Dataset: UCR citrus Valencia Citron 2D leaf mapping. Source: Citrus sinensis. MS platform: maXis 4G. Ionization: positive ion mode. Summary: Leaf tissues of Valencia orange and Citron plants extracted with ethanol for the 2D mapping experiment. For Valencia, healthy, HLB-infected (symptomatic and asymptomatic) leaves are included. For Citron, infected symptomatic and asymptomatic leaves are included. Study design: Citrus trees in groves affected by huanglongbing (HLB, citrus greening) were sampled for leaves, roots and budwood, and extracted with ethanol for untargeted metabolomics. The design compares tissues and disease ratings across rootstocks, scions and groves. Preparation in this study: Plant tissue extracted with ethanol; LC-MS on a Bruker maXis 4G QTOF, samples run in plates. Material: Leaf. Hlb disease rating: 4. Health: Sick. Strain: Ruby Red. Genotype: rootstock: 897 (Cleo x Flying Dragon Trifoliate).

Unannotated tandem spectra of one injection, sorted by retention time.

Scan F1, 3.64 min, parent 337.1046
n, MZ, Int.
1, 85.0295, 7
2, 118.0768, 4
3, 159.0251, 4
4, 168.8698, 3
5, 175.0448, 4
6, 191.0650, 4
7, 195.1788, 3
8, 281.9725, 4
9, 285.0960, 4
10, 304.1484, 3
11, 309.1004, 4
12, 316.1194, 4
13, 318.2751, 4
14, 337.1044, 100

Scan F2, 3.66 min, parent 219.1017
n, MZ, Int.
1, 123.0794, 22
2, 131.0487, 13
3, 131.0884, 11
4, 144.0543, 13
5, 152.9808, 16
6, 157.0722, 13
7, 163.1314, 11
8, 174.0685, 35
9, 186.0668, 11
10, 189.0897, 26
11, 190.0892, 18
12, 194.9986, 12
13, 197.0097, 12
14, 219.0994, 100

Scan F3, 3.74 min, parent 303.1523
n, MZ, Int.
1, 95.0835, 4
2, 137.0558, 6
3, 187.1019, 5
4, 191.0537, 4
5, 193.1308, 4
6, 229.8727, 4
7, 235.9342, 4
8, 249.0978, 5
9, 265.1076, 9
10, 280.1477, 4
11, 289.2766, 4
12, 294.1477, 5
13, 299.9725, 5
14, 303.1531, 100

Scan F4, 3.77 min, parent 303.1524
n, MZ, Int.
1, 119.0833, 3
2, 138.0610, 3
3, 187.0560, 4
4, 258.0786, 3
5, 260.1653, 3
6, 268.9617, 4
7, 270.1164, 3
8, 285.1385, 4
9, 288.1455, 9
10, 289.1430, 3
11, 294.1492, 10
12, 301.1356, 3
13, 301.2717, 3
14, 303.1532, 100

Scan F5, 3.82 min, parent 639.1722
n, MZ, Int.
1, 163.0368, 32
2, 165.0947, 13
3, 175.0378, 24
4, 207.0626, 92
5, 264.0924, 13
6, 268.0647, 16
7, 272.0869, 19
8, 284.0703, 14
9, 313.0688, 100
10, 325.1053, 20
11, 409.0201, 13
12, 460.9966, 14
13, 516.1586, 14
14, 639.1674, 78

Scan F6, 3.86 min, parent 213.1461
n, MZ, Int.
1, 84.9434, 8
2, 84.9557, 14
3, 105.0353, 7
4, 123.1184, 9
5, 125.9864, 7
6, 134.0897, 5
7, 143.9887, 11
8, 150.0613, 11
9, 183.9253, 9
10, 188.9201, 11
11, 203.0509, 13
12, 213.1484, 100

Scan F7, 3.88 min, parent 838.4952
n, MZ, Int.
1, 183.1521, 6
2, 217.1333, 7
3, 228.1286, 3
4, 302.1523, 4
5, 310.1890, 5
6, 415.1427, 3
7, 456.2260, 5
8, 708.3789, 3
9, 725.4077, 4
10, 808.0048, 3
11, 810.4941, 5
12, 821.4580, 4
13, 836.0207, 4
14, 838.4963, 100

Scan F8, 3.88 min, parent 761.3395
n, MZ, Int.
1, 150.9833, 2
2, 175.0367, 3
3, 197.0686, 2
4, 211.0987, 2
5, 379.0732, 2
6, 529.2520, 4
7, 557.2321, 2
8, 619.3058, 4
9, 733.3362, 4
10, 734.3630, 2
11, 737.1439, 4
12, 741.3707, 2
13, 759.3469, 3
14, 761.3362, 100

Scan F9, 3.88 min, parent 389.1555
n, MZ, Int.
1, 130.0664, 37
2, 154.0673, 8
3, 178.9891, 8
4, 203.0308, 8
5, 204.0726, 8
6, 235.0950, 8
7, 237.0107, 8
8, 237.0613, 12
9, 245.1368, 13
10, 251.0765, 8
11, 253.8031, 8
12, 343.1227, 8
13, 387.4607, 10
14, 389.1554, 100

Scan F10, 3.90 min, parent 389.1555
n, MZ, Int.
1, 128.1029, 3
2, 130.0275, 8
3, 130.0660, 33
4, 157.0571, 3
5, 177.0460, 5
6, 206.9742, 4
7, 251.0728, 4
8, 278.0846, 6
9, 341.2444, 4
10, 347.0987, 4
11, 361.1518, 3
12, 366.6501, 6
13, 375.1588, 4
14, 389.1560, 100

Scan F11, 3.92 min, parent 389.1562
n, MZ, Int.
1, 130.0641, 42
2, 131.0710, 6
3, 136.0768, 4
4, 148.0496, 5
5, 225.0439, 4
6, 244.7973, 4
7, 264.0979, 5
8, 278.0846, 4
9, 309.1122, 4
10, 324.6660, 5
11, 325.1373, 8
12, 327.1663, 5
13, 381.6555, 4
14, 389.1601, 100

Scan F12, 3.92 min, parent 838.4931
n, MZ, Int.
1, 207.0640, 5
2, 271.0553, 6
3, 342.1838, 6
4, 359.1754, 8
5, 444.2604, 5
6, 568.3436, 6
7, 586.3287, 4
8, 725.4081, 12
9, 793.2887, 7
10, 810.5190, 6
11, 821.4893, 5
12, 835.3125, 9
13, 836.3089, 5
14, 838.4982, 100
